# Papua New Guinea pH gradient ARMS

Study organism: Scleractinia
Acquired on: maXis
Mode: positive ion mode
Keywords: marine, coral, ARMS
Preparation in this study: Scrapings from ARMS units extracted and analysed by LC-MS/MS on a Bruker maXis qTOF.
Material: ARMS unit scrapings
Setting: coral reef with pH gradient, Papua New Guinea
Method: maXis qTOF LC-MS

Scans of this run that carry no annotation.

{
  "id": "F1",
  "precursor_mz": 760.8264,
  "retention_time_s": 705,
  "peak_list": [[106.9516, 163], [129.9895, 202], [134.9993, 154], [158.9638, 525], [201.9508, 154], [218.9204, 148], [226.9491, 999], [227.9577, 136], [265.9630, 136], [266.0131, 139], [266.9683, 169], [294.9390, 238], [337.9350, 187], [345.1661, 190], [352.0778, 166], [362.9203, 266], [388.2598, 130], [404.9090, 401], [417.2198, 148], [418.9208, 190], [420.8892, 302], [422.8763, 154], [423.0860, 181], [430.9133, 142], [432.9223, 145], [472.8653, 136], [472.9043, 214], [475.0577, 187], [488.8861, 148], [540.8800, 139], [693.5865, 175], [694.5934, 133], [706.8273, 136], [744.8611, 151], [746.8667, 130], [757.6706, 139]]
}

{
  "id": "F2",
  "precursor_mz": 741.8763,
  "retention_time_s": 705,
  "peak_list": [[107.9788, 143], [123.1233, 115], [158.9646, 305], [200.9510, 452], [226.9498, 999], [235.0766, 124], [242.9283, 121], [265.9595, 656], [283.9305, 181], [325.1682, 185], [333.9539, 360], [336.9245, 617], [337.9345, 134], [362.9216, 321], [375.9467, 121], [379.8969, 162], [383.3766, 130], [401.9304, 293], [403.9519, 118], [404.9147, 442], [422.8766, 124], [430.9141, 197], [432.9175, 150], [437.1890, 178], [437.2108, 197], [444.9382, 172], [463.8885, 140], [469.9317, 172], [537.9025, 130], [566.9125, 213], [573.8502, 172], [605.9090, 165], [701.3921, 121], [738.5239, 146], [739.5194, 137], [739.6630, 140]]
}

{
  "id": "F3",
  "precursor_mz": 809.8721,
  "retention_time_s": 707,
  "peak_list": [[134.1001, 202], [147.0907, 140], [150.1267, 999], [158.9634, 182], [191.0681, 165], [226.9492, 521], [242.9220, 134], [265.9653, 438], [266.9548, 134], [294.9410, 239], [336.9225, 458], [337.9308, 117], [362.9238, 404], [363.9312, 168], [364.9228, 188], [381.3179, 145], [401.9359, 529], [404.9143, 228], [430.9138, 265], [432.9236, 145], [441.9416, 159], [465.2096, 120], [469.9140, 216], [472.9043, 174], [537.9209, 142], [566.8537, 134], [573.8644, 154], [587.7689, 128], [608.8862, 239], [637.8535, 120], [641.1399, 120], [711.8032, 140], [715.8763, 125], [719.8542, 128], [770.8282, 142], [787.8066, 154]]
}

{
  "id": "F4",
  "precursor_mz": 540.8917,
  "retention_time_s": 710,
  "peak_list": [[129.9875, 465], [135.0005, 224], [158.9643, 441], [174.9397, 168], [197.9741, 136], [198.9567, 151], [200.9516, 999], [201.9504, 160], [217.0775, 145], [224.0975, 171], [226.9506, 334], [230.9297, 180], [242.9251, 113], [243.9342, 102], [252.9115, 165], [265.9624, 84], [268.1038, 75], [293.1389, 165], [296.1486, 99], [310.9501, 70], [311.9265, 128], [336.9473, 136], [337.1738, 110], [351.1777, 52], [407.1581, 122], [498.4319, 139], [503.0502, 107], [529.9144, 139], [536.1082, 90], [538.3408, 183], [539.3387, 180]]
}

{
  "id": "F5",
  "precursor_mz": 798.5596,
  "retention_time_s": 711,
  "peak_list": [[120.0772, 56], [121.0885, 55], [129.9961, 58], [134.0964, 56], [136.1115, 999], [137.1139, 114], [158.9632, 96], [160.9709, 50], [226.9492, 165], [228.9620, 53], [265.9638, 45], [273.1095, 60], [282.8481, 47], [294.9330, 45], [326.9073, 60], [345.1173, 56], [362.9407, 46], [364.9340, 46], [387.9414, 55], [388.9377, 55], [391.9067, 55], [420.8810, 51], [430.9113, 82], [480.8566, 50], [488.8834, 67], [492.8579, 63], [515.9020, 75], [528.8840, 46], [556.8619, 49], [566.8940, 50], [610.8715, 60], [685.4332, 119], [686.4383, 45], [727.4938, 50], [786.8011, 54], [795.6180, 49]]
}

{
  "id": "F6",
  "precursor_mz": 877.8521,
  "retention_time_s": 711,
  "peak_list": [[158.9647, 401], [200.9476, 165], [211.1195, 132], [212.1444, 116], [212.1964, 134], [216.0850, 96], [216.9279, 106], [217.1046, 999], [226.9518, 644], [265.9581, 241], [268.9648, 94], [336.9232, 170], [362.9153, 253], [401.9366, 331], [404.9202, 92], [420.8734, 128], [430.9164, 144], [430.9464, 128], [469.9293, 195], [472.9044, 453], [498.9064, 130], [499.8859, 108], [499.9170, 138], [523.0919, 100], [537.9313, 120], [540.8792, 112], [566.8714, 98], [571.4352, 114], [605.8970, 177], [634.8459, 96], [643.1619, 106], [673.8747, 130], [787.8566, 108], [801.6979, 94], [874.6853, 164], [875.7191, 223]]
}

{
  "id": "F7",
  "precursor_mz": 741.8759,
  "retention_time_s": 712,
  "peak_list": [[119.0805, 141], [129.9870, 131], [132.9879, 110], [158.9660, 403], [197.9696, 136], [200.9536, 421], [221.9694, 118], [226.9508, 999], [242.9188, 110], [265.9618, 794], [294.9389, 226], [332.9261, 116], [334.9737, 118], [336.9280, 562], [362.9192, 218], [401.9263, 134], [401.9714, 128], [404.9177, 175], [413.2688, 131], [425.9514, 118], [430.9235, 144], [431.9266, 113], [437.1800, 123], [469.9279, 126], [515.8862, 149], [567.9058, 123], [572.8776, 144], [583.8764, 123], [637.0944, 128], [650.9531, 121], [669.4539, 116], [686.4244, 121], [686.4661, 141], [687.4520, 126], [711.1075, 134], [725.5465, 139]]
}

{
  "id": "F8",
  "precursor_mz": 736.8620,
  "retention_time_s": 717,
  "peak_list": [[158.9629, 289], [195.0100, 138], [226.9519, 999], [226.9874, 92], [228.9640, 124], [294.9386, 197], [295.9456, 151], [326.9173, 94], [327.0469, 119], [362.9315, 499], [363.9362, 115], [369.2155, 132], [395.2307, 165], [430.9155, 708], [430.9603, 119], [431.9167, 86], [462.8683, 88], [466.8590, 98], [468.9340, 92], [487.3152, 98], [498.9133, 434], [533.0159, 77], [566.8901, 331], [567.9023, 170], [569.9140, 90], [602.8998, 103], [633.1376, 107], [634.8870, 279], [668.1370, 80], [669.3304, 86], [684.8409, 136], [702.8782, 388], [703.8796, 113], [733.5732, 80], [733.6109, 84], [734.6409, 96]]
}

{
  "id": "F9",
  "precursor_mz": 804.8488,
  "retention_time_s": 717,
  "peak_list": [[158.9669, 335], [226.9515, 999], [227.9532, 234], [228.9610, 114], [272.2443, 166], [294.9420, 185], [354.9127, 103], [362.9340, 743], [363.9390, 114], [381.2900, 131], [401.9377, 142], [420.8974, 103], [430.9190, 566], [431.9153, 163], [432.9188, 158], [462.8793, 155], [465.2091, 109], [498.9093, 414], [499.9792, 103], [529.8823, 128], [531.8908, 139], [532.0239, 112], [534.1699, 136], [566.9019, 332], [597.9987, 109], [634.8749, 699], [635.8897, 112], [660.8520, 109], [669.2075, 114], [702.8662, 438], [725.8156, 125], [735.8497, 120], [771.8571, 144], [800.6796, 144], [801.6711, 142], [801.7162, 112]]
}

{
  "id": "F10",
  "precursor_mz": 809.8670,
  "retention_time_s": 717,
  "peak_list": [[135.1014, 51], [137.1080, 59], [150.1280, 999], [151.1327, 95], [152.1328, 51], [158.9677, 56], [226.9500, 339], [284.2883, 40], [294.9399, 40], [301.2072, 48], [309.9849, 46], [310.9115, 48], [333.9451, 77], [336.9404, 51], [362.9212, 46], [362.9575, 118], [401.9444, 68], [404.9276, 73], [430.9159, 116], [435.1725, 48], [447.9089, 41], [469.9274, 111], [470.9359, 50], [472.9507, 47], [503.1036, 42], [514.8945, 41], [540.8928, 45], [566.8915, 126], [567.8823, 52], [608.4591, 45], [634.8765, 47], [704.8597, 55], [770.8732, 44], [803.7856, 45], [807.5139, 58], [807.6553, 45]]
}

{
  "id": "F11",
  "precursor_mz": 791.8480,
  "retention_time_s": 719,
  "peak_list": [[158.9726, 191], [226.9618, 999], [227.9714, 108], [242.9369, 114], [265.9842, 143], [284.9243, 120], [294.9509, 160], [362.9466, 146], [379.9398, 174], [405.9459, 174], [418.9445, 200], [432.1809, 106], [436.8690, 111], [449.9190, 137], [469.9317, 148], [472.9171, 140], [498.9165, 177], [499.9273, 140], [519.9222, 128], [523.3132, 157], [540.9284, 108], [558.9529, 146], [566.9226, 203], [592.9426, 131], [605.9389, 106], [608.8923, 120], [621.1265, 123], [676.8997, 154], [702.9203, 106], [719.8944, 111], [741.8951, 117], [741.9439, 180], [744.8851, 106], [788.7892, 128], [789.5328, 128], [789.7117, 143]]
}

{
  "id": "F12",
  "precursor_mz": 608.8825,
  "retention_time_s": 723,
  "peak_list": [[135.0126, 70], [140.8323, 98], [174.9513, 104], [197.9875, 84], [200.9668, 999], [226.9666, 409], [242.9422, 97], [265.9862, 204], [268.9578, 130], [282.3464, 98], [296.3479, 80], [298.9300, 63], [304.2980, 77], [309.2235, 70], [310.9338, 80], [311.0426, 70], [313.0572, 75], [324.1694, 66], [336.9622, 80], [337.0301, 73], [343.9491, 79], [345.1830, 64], [362.9526, 70], [402.9818, 70], [404.9541, 79], [405.2985, 64], [407.1598, 82], [443.9344, 80], [443.9638, 97], [446.9210, 64], [472.3758, 79], [511.9564, 73], [534.8862, 64], [542.1467, 66], [550.4689, 80], [606.4148, 93]]
}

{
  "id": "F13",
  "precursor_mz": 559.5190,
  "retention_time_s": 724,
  "peak_list": [[129.9851, 326], [158.9651, 184], [196.9933, 128], [200.9581, 133], [208.9490, 116], [216.9234, 517], [218.9287, 309], [226.9546, 999], [227.9619, 116], [230.9313, 94], [237.0627, 108], [243.9485, 114], [255.0989, 136], [264.9218, 119], [287.2017, 207], [294.9365, 91], [298.9181, 99], [301.2141, 196], [317.9086, 68], [330.8878, 108], [352.9249, 116], [354.1861, 116], [357.1588, 79], [363.1073, 74], [375.2636, 97], [420.9023, 85], [454.2223, 97], [474.8842, 94], [501.3700, 77], [516.0753, 105], [516.5139, 102], [517.1881, 108], [519.2812, 94], [541.0425, 187], [557.4088, 102], [557.9539, 91]]
}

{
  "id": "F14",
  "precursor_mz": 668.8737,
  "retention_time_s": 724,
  "peak_list": [[158.9680, 173], [174.9432, 79], [200.9629, 72], [221.1148, 118], [224.1080, 109], [226.9539, 999], [227.9649, 62], [231.0977, 71], [242.9299, 60], [275.1350, 74], [326.8995, 65], [338.1168, 99], [362.9352, 312], [379.1987, 134], [392.0486, 97], [394.8939, 94], [400.9135, 83], [420.8982, 65], [430.9200, 410], [431.9298, 244], [448.9525, 71], [498.9143, 286], [499.9035, 74], [502.8684, 83], [525.4265, 83], [534.0197, 97], [559.5394, 79], [560.9761, 81], [566.9031, 288], [626.5219, 67], [634.8715, 138], [638.8969, 72], [639.4755, 67], [665.7804, 67], [666.5414, 109], [666.6229, 97]]
}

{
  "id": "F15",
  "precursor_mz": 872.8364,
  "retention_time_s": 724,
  "peak_list": [[158.9663, 316], [226.9557, 999], [227.9603, 146], [242.9299, 161], [265.9733, 210], [294.9387, 287], [295.9662, 169], [312.0734, 109], [355.0893, 155], [362.9343, 436], [363.9386, 135], [378.8914, 141], [430.9185, 588], [432.9311, 166], [489.0930, 218], [490.8904, 126], [498.9059, 310], [504.8788, 115], [524.9202, 103], [570.5622, 129], [577.9115, 112], [608.8786, 126], [623.0695, 112], [634.8958, 264], [657.8593, 141], [681.1299, 112], [702.8785, 201], [770.8634, 132], [772.8838, 129], [776.2459, 132], [784.8309, 135], [805.7314, 144], [807.1387, 155], [838.8559, 187], [845.5300, 126], [870.6034, 112]]
}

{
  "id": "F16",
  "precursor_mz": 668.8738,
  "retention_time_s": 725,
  "peak_list": [[131.0975, 76], [158.9624, 416], [159.9659, 94], [192.9938, 98], [198.0837, 92], [216.9198, 104], [226.9484, 999], [227.9489, 68], [243.9472, 84], [265.9513, 108], [289.1355, 118], [289.1727, 100], [326.8931, 88], [332.9190, 122], [352.9627, 104], [362.9209, 729], [363.9248, 98], [364.9416, 76], [366.8031, 106], [379.9005, 88], [398.9828, 114], [430.9076, 603], [431.8947, 108], [432.9128, 108], [437.2300, 78], [437.8669, 94], [463.3648, 118], [464.2178, 102], [464.8826, 74], [469.9081, 68], [498.9012, 538], [566.8814, 234], [602.2435, 86], [611.5441, 80], [634.8697, 140], [666.5510, 78]]
}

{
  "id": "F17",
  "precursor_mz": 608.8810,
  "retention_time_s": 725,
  "peak_list": [[129.9834, 151], [134.9999, 136], [158.9616, 334], [174.9325, 259], [200.9491, 862], [226.9474, 465], [227.9491, 168], [230.7337, 148], [238.1045, 119], [243.9472, 165], [245.0675, 128], [263.0770, 122], [265.9597, 366], [266.9676, 139], [267.9576, 134], [270.9894, 195], [294.9308, 288], [297.2012, 195], [298.9157, 119], [336.9205, 999], [337.9153, 157], [338.9177, 151], [355.9415, 151], [362.9276, 325], [378.9042, 128], [401.9229, 119], [404.9165, 424], [430.9181, 160], [453.1782, 142], [469.9167, 116], [472.9029, 261], [498.8844, 116], [522.9134, 145], [525.8027, 145], [582.8609, 139], [584.8663, 293]]
}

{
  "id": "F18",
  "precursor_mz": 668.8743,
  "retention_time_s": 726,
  "peak_list": [[158.9613, 385], [159.9636, 122], [175.9503, 98], [195.1428, 91], [197.9692, 136], [226.9491, 999], [227.9491, 216], [228.9520, 96], [259.9171, 131], [268.1731, 118], [294.9319, 220], [327.9127, 93], [362.9223, 363], [363.9362, 211], [379.9011, 93], [394.8856, 91], [395.8847, 127], [401.9386, 98], [411.0591, 105], [430.9101, 966], [430.9735, 145], [431.9153, 185], [433.9285, 107], [445.3413, 96], [462.8859, 120], [465.2096, 102], [498.8930, 425], [499.9274, 136], [562.6061, 136], [566.8964, 334], [567.8961, 100], [568.8972, 125], [609.2499, 98], [624.8559, 96], [634.8641, 118], [665.5402, 102]]
}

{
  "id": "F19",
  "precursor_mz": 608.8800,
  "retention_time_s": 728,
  "peak_list": [[100.9832, 115], [107.9655, 152], [136.0499, 125], [158.9586, 356], [197.9751, 170], [200.9500, 445], [226.9483, 651], [236.9336, 133], [239.9484, 136], [249.1007, 115], [265.9606, 335], [266.9525, 105], [268.9419, 316], [269.9494, 107], [270.9804, 115], [298.0021, 165], [302.9734, 120], [336.9225, 999], [337.6612, 118], [338.0087, 118], [338.9204, 110], [355.1245, 136], [361.6652, 107], [362.9251, 144], [401.9235, 107], [402.9502, 123], [403.9447, 110], [404.9066, 410], [430.9042, 146], [431.9126, 131], [469.9115, 115], [472.8987, 230], [515.8970, 131], [540.9073, 160], [566.8872, 123], [607.3502, 115]]
}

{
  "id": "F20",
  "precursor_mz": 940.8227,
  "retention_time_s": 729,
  "peak_list": [[158.9675, 194], [226.9492, 999], [227.9608, 158], [230.9737, 184], [265.9558, 142], [294.9391, 123], [297.9820, 149], [362.9221, 314], [364.0352, 123], [369.1375, 142], [430.9118, 450], [431.9215, 139], [498.8941, 217], [499.8890, 236], [537.8991, 129], [566.8846, 291], [600.6015, 123], [605.8856, 120], [635.8640, 133], [635.9058, 129], [647.8405, 158], [666.8060, 191], [668.7963, 149], [670.9288, 162], [702.8661, 200], [703.8618, 120], [734.8245, 120], [766.3213, 123], [771.6415, 142], [802.7982, 145], [809.8453, 152], [838.8403, 265], [873.6817, 155], [875.6968, 142], [937.7244, 133], [937.8951, 126]]
}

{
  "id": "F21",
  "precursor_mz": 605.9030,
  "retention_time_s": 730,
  "peak_list": [[129.9874, 135], [132.9825, 140], [158.9603, 349], [197.1223, 93], [197.9698, 241], [200.9505, 999], [226.9480, 678], [226.9834, 44], [227.9529, 98], [242.9298, 120], [243.0974, 155], [265.1547, 133], [265.8293, 76], [265.9600, 533], [266.9572, 204], [267.9719, 120], [268.9600, 137], [285.0901, 130], [296.1468, 81], [310.9167, 113], [336.9267, 81], [349.1646, 106], [362.9358, 125], [368.8661, 108], [393.1978, 155], [404.9380, 110], [453.1465, 106], [463.2985, 71], [465.2153, 79], [469.2807, 88], [470.4498, 91], [493.2882, 79], [528.0621, 86], [543.2482, 133], [573.1459, 88], [603.4424, 137]]
}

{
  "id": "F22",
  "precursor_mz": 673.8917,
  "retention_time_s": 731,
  "peak_list": [[128.9448, 116], [129.9819, 279], [158.9628, 342], [175.9459, 168], [200.9499, 734], [226.9486, 768], [227.9551, 131], [239.9584, 147], [259.0591, 171], [265.9607, 999], [266.9536, 126], [268.9343, 145], [294.9361, 121], [298.9005, 100], [304.9731, 181], [306.1768, 97], [336.9221, 263], [355.9287, 121], [362.9270, 373], [363.9333, 113], [366.8893, 131], [393.2892, 152], [401.9400, 118], [404.9049, 137], [430.9118, 108], [436.8619, 97], [441.9312, 97], [446.2090, 110], [447.9006, 116], [451.1878, 116], [457.3639, 121], [512.4251, 118], [530.4529, 100], [572.8610, 105], [579.8834, 137], [671.3423, 100]]
}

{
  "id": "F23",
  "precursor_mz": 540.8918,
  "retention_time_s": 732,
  "peak_list": [[129.9902, 90], [135.0008, 88], [158.9616, 168], [189.0424, 48], [196.0511, 70], [197.9758, 95], [200.9496, 999], [202.9548, 75], [226.9493, 205], [242.9205, 70], [243.9426, 55], [266.9634, 100], [270.9781, 63], [271.8929, 48], [277.1822, 93], [279.9159, 58], [282.2917, 73], [283.2819, 70], [285.0369, 30], [329.0867, 45], [336.9349, 70], [345.2417, 115], [365.1797, 70], [378.9182, 67], [398.2463, 55], [442.8819, 88], [479.3415, 80], [483.3280, 53], [488.4520, 93], [497.2842, 47], [498.2344, 70], [538.5788, 62]]
}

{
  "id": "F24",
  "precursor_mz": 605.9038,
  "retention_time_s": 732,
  "peak_list": [[90.9772, 174], [106.9489, 112], [129.9886, 728], [158.9628, 168], [197.9754, 183], [200.9515, 392], [201.9580, 156], [217.9219, 139], [226.9489, 554], [240.0478, 159], [242.9204, 174], [243.9355, 118], [256.9748, 162], [264.9284, 121], [265.9607, 999], [266.9623, 262], [267.0512, 112], [292.1435, 139], [334.2006, 106], [336.9279, 156], [337.2784, 150], [362.9191, 239], [378.9222, 103], [379.9146, 118], [401.9565, 133], [420.8799, 130], [422.8706, 144], [446.9073, 121], [447.9007, 162], [470.3341, 118], [489.0548, 139], [517.1394, 94], [521.5887, 97], [541.2980, 144], [561.2973, 109], [603.4020, 121]]
}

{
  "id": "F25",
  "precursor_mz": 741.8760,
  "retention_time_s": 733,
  "peak_list": [[122.9021, 144], [129.9888, 184], [158.9668, 199], [174.9337, 144], [200.9483, 490], [226.9498, 668], [242.9185, 340], [242.9451, 144], [265.9597, 999], [265.9920, 147], [267.9594, 120], [309.9810, 126], [333.0228, 138], [333.9470, 268], [336.9285, 355], [338.9325, 199], [362.9209, 193], [364.9364, 153], [401.9344, 156], [403.9301, 126], [404.9164, 322], [418.8857, 129], [420.8758, 120], [425.5227, 120], [430.9137, 135], [435.0757, 114], [447.9061, 129], [461.2539, 147], [467.2230, 135], [472.9065, 165], [489.4113, 129], [498.8893, 165], [502.8786, 129], [514.8609, 117], [537.9232, 117], [566.8796, 126]]
}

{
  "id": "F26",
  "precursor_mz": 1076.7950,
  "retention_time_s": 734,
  "peak_list": [[158.9690, 191], [173.0719, 131], [200.9494, 167], [226.9491, 999], [227.0526, 213], [270.9712, 173], [294.9324, 197], [362.9119, 240], [363.9139, 158], [430.9112, 125], [431.9177, 167], [498.8782, 179], [499.9056, 128], [624.0476, 149], [655.5889, 170], [702.8700, 188], [744.8557, 210], [797.6474, 176], [799.6891, 137], [838.8276, 319], [849.6976, 128], [872.8063, 161], [874.3376, 125], [880.8170, 134], [907.1472, 185], [907.8187, 137], [936.7807, 231], [938.8032, 161], [940.8145, 304], [941.3303, 149], [997.2877, 128], [1008.7653, 134], [1008.8286, 176], [1042.8115, 185], [1046.8092, 200], [1053.6780, 176]]
}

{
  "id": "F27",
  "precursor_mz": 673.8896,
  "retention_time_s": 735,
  "peak_list": [[129.9849, 373], [132.9848, 128], [139.0681, 160], [151.1311, 177], [158.9631, 681], [159.9641, 144], [174.9385, 160], [189.0831, 223], [198.9679, 118], [200.9498, 891], [226.9481, 999], [227.9498, 128], [243.9265, 174], [265.9608, 740], [266.9595, 282], [278.2064, 190], [279.1798, 141], [294.9389, 115], [295.9446, 151], [332.9930, 115], [333.9514, 131], [336.9243, 459], [362.9261, 449], [401.1181, 190], [401.1819, 121], [404.9096, 121], [430.9116, 180], [444.9940, 121], [446.0100, 131], [447.8828, 174], [472.9003, 144], [482.1113, 124], [502.8863, 134], [669.1975, 164], [671.2584, 138], [671.3873, 183]]
}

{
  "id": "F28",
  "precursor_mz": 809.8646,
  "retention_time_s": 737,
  "peak_list": [[106.9444, 161], [150.1272, 999], [151.1238, 183], [197.9695, 136], [209.0813, 139], [216.9176, 130], [223.2535, 126], [226.9494, 752], [228.9513, 149], [242.9190, 171], [265.9599, 452], [266.9722, 126], [268.2582, 149], [294.9375, 262], [336.9184, 496], [336.9630, 139], [362.9243, 401], [363.9283, 180], [379.9211, 149], [404.9196, 531], [430.9092, 123], [437.9099, 149], [467.3504, 142], [469.9178, 446], [472.9020, 142], [498.8921, 164], [511.9055, 291], [541.9168, 130], [573.8313, 164], [609.1227, 130], [625.8422, 180], [634.8763, 155], [649.9332, 202], [670.6287, 142], [720.8795, 142], [806.6698, 130]]
}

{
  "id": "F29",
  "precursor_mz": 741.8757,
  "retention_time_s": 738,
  "peak_list": [[150.1268, 131], [158.9638, 197], [174.9329, 127], [197.9749, 90], [200.9503, 278], [200.9769, 160], [226.9484, 368], [227.9576, 138], [242.9185, 156], [264.9304, 149], [265.9603, 999], [289.1564, 90], [294.9361, 254], [326.0594, 88], [333.9536, 112], [336.9191, 397], [336.9533, 180], [362.9229, 355], [378.8950, 103], [401.9296, 158], [401.9706, 99], [404.8980, 285], [430.9128, 234], [436.8855, 107], [439.0179, 127], [446.8757, 127], [470.9234, 134], [498.9254, 120], [566.9008, 129], [568.8784, 105], [570.8669, 96], [673.8943, 99], [683.6630, 101], [685.4125, 118], [709.8124, 127], [739.6859, 120]]
}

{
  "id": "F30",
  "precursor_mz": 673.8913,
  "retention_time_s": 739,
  "peak_list": [[129.9883, 105], [149.0216, 90], [158.9584, 248], [174.9379, 79], [197.9691, 309], [200.9520, 288], [225.1423, 87], [226.9448, 487], [227.9460, 128], [228.9538, 92], [242.9153, 88], [265.9577, 999], [268.9655, 77], [273.1757, 122], [279.1456, 100], [294.9311, 79], [310.9120, 87], [335.9474, 85], [336.9236, 279], [362.9230, 87], [378.8929, 79], [401.9383, 152], [404.1398, 113], [404.9039, 188], [430.9064, 111], [431.2376, 87], [434.8781, 79], [449.3018, 102], [453.2167, 85], [453.4371, 94], [472.8857, 83], [498.8972, 105], [606.5937, 83], [670.4108, 94], [671.5655, 87], [671.6016, 90]]
}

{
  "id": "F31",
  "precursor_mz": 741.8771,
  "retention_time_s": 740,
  "peak_list": [[129.9868, 234], [141.0436, 132], [158.9600, 281], [177.0792, 152], [200.9484, 396], [226.9469, 999], [228.9568, 137], [237.2088, 132], [264.9269, 110], [265.9606, 628], [266.9578, 279], [293.1632, 157], [294.9382, 125], [333.9331, 115], [336.9240, 578], [337.9310, 147], [347.2469, 147], [362.9276, 169], [363.9244, 164], [388.3023, 110], [401.9254, 150], [403.9358, 120], [404.9088, 197], [405.8981, 120], [423.9247, 150], [430.9073, 439], [432.9007, 164], [437.1762, 115], [446.8963, 115], [463.2024, 127], [469.9258, 127], [470.9704, 110], [498.8893, 264], [535.4396, 110], [582.8698, 130], [621.8244, 132]]
}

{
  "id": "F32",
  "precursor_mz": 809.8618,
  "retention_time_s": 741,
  "peak_list": [[134.0927, 159], [150.1267, 606], [151.1181, 172], [158.9629, 137], [200.9550, 137], [226.9471, 999], [265.9629, 343], [267.9673, 144], [268.9644, 197], [285.9664, 215], [294.9293, 137], [296.1693, 140], [337.9233, 131], [362.9176, 225], [380.9173, 140], [399.1258, 156], [401.9339, 400], [404.8918, 144], [404.9326, 140], [430.9169, 190], [446.8853, 228], [447.9229, 209], [469.9120, 356], [469.9690, 134], [472.9079, 262], [474.4835, 159], [498.8791, 256], [511.9172, 200], [515.0018, 150], [540.8895, 347], [556.8529, 140], [566.8852, 206], [601.1790, 178], [605.8907, 156], [634.8675, 162], [807.6169, 169]]
}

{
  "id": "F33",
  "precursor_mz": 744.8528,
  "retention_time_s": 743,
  "peak_list": [[158.9663, 244], [200.9436, 207], [226.9486, 999], [227.9574, 163], [242.9298, 153], [265.9608, 207], [294.9350, 191], [311.9282, 160], [333.9481, 160], [334.9317, 204], [336.9189, 229], [355.9319, 147], [362.9297, 338], [378.8827, 166], [401.9360, 376], [402.9260, 144], [404.9081, 376], [405.2584, 179], [421.2426, 191], [430.9172, 263], [439.2152, 172], [443.9158, 150], [469.9265, 354], [472.8949, 536], [473.9048, 207], [474.9091, 144], [474.9467, 179], [499.9230, 188], [537.9091, 150], [540.8972, 335], [605.9020, 272], [650.8935, 179], [654.8396, 172], [715.8932, 188], [742.5398, 163], [742.6625, 219]]
}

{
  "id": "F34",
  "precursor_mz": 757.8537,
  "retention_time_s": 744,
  "peak_list": [[151.1263, 150], [158.9613, 284], [226.9494, 999], [228.0942, 128], [229.8861, 147], [242.9205, 140], [243.9297, 165], [265.9600, 134], [266.0013, 180], [336.9124, 150], [362.9181, 547], [393.2925, 144], [413.2624, 153], [430.9137, 474], [469.9375, 134], [484.8860, 162], [488.9571, 162], [497.2878, 174], [498.8948, 275], [531.3463, 186], [540.8896, 257], [556.8470, 275], [566.9089, 162], [605.9177, 140], [608.8732, 153], [609.8797, 140], [624.8280, 137], [634.8622, 156], [634.8792, 162], [702.8748, 147], [725.4351, 168], [738.1839, 140], [741.8546, 131], [744.8474, 208], [755.5337, 159], [755.6180, 180]]
}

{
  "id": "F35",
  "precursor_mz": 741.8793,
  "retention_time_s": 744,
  "peak_list": [[158.9639, 107], [163.0294, 150], [197.9852, 112], [200.9487, 382], [201.9548, 150], [226.9488, 999], [227.9529, 116], [228.9577, 104], [243.9359, 104], [244.9316, 150], [246.0386, 116], [264.9150, 128], [265.9587, 676], [319.1044, 97], [333.9490, 147], [336.9191, 150], [362.9156, 263], [364.9205, 104], [393.2965, 104], [401.9364, 164], [402.9380, 138], [403.0378, 100], [404.9094, 209], [420.8625, 97], [430.9050, 123], [443.4840, 142], [456.2572, 100], [469.9207, 150], [472.8965, 161], [498.9045, 130], [503.8778, 104], [505.8633, 102], [558.8282, 119], [700.4182, 114], [700.4551, 97], [702.8431, 104]]
}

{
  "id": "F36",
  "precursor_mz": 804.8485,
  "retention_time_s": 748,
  "peak_list": [[90.9866, 89], [158.9789, 278], [226.9717, 999], [227.0072, 164], [227.9767, 116], [286.9479, 128], [294.9654, 105], [295.9827, 91], [362.9635, 261], [367.1598, 156], [379.9654, 91], [395.9434, 95], [398.9232, 83], [430.9545, 460], [431.9536, 120], [443.3504, 81], [464.9551, 105], [498.9480, 197], [499.9444, 91], [504.2704, 103], [520.3297, 91], [566.9459, 91], [567.9315, 87], [568.9587, 81], [603.5704, 89], [608.9659, 116], [619.5070, 81], [634.9333, 215], [635.9289, 115], [636.9436, 138], [667.1586, 87], [668.9128, 103], [702.9269, 152], [702.9349, 152], [704.9596, 186], [770.9266, 140]]
}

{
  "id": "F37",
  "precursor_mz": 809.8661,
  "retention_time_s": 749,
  "peak_list": [[106.9663, 179], [111.1312, 149], [150.1474, 999], [158.9835, 191], [197.0868, 203], [226.9806, 576], [242.9684, 176], [243.9685, 167], [264.2382, 137], [265.9969, 841], [267.0052, 203], [294.9703, 158], [336.9685, 313], [352.9374, 176], [362.9790, 391], [367.0034, 149], [378.9536, 137], [401.9911, 465], [404.9672, 239], [405.0052, 143], [431.9698, 140], [431.9971, 253], [447.9477, 134], [469.9889, 152], [472.9719, 268], [473.1732, 173], [491.9559, 146], [505.9194, 173], [518.9178, 152], [540.9428, 164], [541.9506, 149], [582.9249, 158], [582.9585, 158], [634.9752, 137], [715.9872, 161], [741.9468, 143]]
}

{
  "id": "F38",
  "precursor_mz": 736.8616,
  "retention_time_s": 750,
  "peak_list": [[158.9929, 388], [177.0098, 165], [218.9449, 139], [226.9899, 999], [227.0440, 129], [227.9987, 101], [229.0006, 144], [242.9661, 101], [294.9904, 86], [326.9595, 113], [333.3208, 110], [362.9947, 364], [365.0117, 141], [404.9938, 108], [430.9950, 484], [431.9969, 93], [462.9612, 91], [465.1136, 86], [465.3712, 108], [468.9807, 86], [495.6690, 86], [498.9983, 314], [499.9982, 127], [566.9864, 105], [568.0130, 151], [568.9819, 129], [572.9103, 103], [634.9924, 443], [638.9749, 120], [651.9858, 101], [668.6643, 103], [702.9818, 316], [728.9420, 86], [733.6408, 86], [733.7324, 132], [734.6708, 103]]
}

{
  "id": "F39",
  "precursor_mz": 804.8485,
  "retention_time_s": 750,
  "peak_list": [[158.9913, 189], [226.9902, 999], [227.9897, 140], [228.9968, 97], [232.1347, 95], [242.9692, 95], [257.1118, 135], [266.0056, 221], [269.2194, 101], [349.9743, 117], [362.9909, 268], [364.0237, 129], [394.9430, 101], [430.9954, 532], [431.9888, 101], [462.9527, 106], [472.9762, 104], [498.9919, 264], [500.9919, 110], [514.9971, 104], [517.0181, 95], [537.9953, 113], [566.9898, 368], [595.9818, 133], [599.7437, 106], [634.9818, 212], [641.2662, 99], [667.2291, 99], [667.2856, 110], [676.9919, 113], [702.9904, 262], [703.9779, 117], [735.6315, 171], [747.6483, 126], [770.9949, 142], [771.9982, 124]]
}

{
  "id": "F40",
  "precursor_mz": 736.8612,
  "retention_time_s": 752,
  "peak_list": [[158.9924, 289], [159.9869, 92], [198.0095, 118], [200.9838, 114], [226.9843, 999], [227.0177, 106], [228.9938, 86], [294.9957, 173], [296.9888, 136], [309.2378, 166], [362.9787, 628], [364.9954, 88], [381.3525, 88], [402.0033, 96], [430.9782, 837], [431.9799, 108], [432.9790, 96], [446.9560, 86], [465.2845, 82], [466.0318, 82], [467.3561, 90], [469.2211, 88], [469.9975, 88], [498.9822, 347], [533.2625, 132], [566.9700, 419], [570.9561, 128], [627.9854, 80], [634.9728, 201], [635.0804, 92], [635.9697, 203], [636.9954, 86], [666.6543, 82], [692.9635, 108], [702.9559, 215], [706.9387, 84]]
}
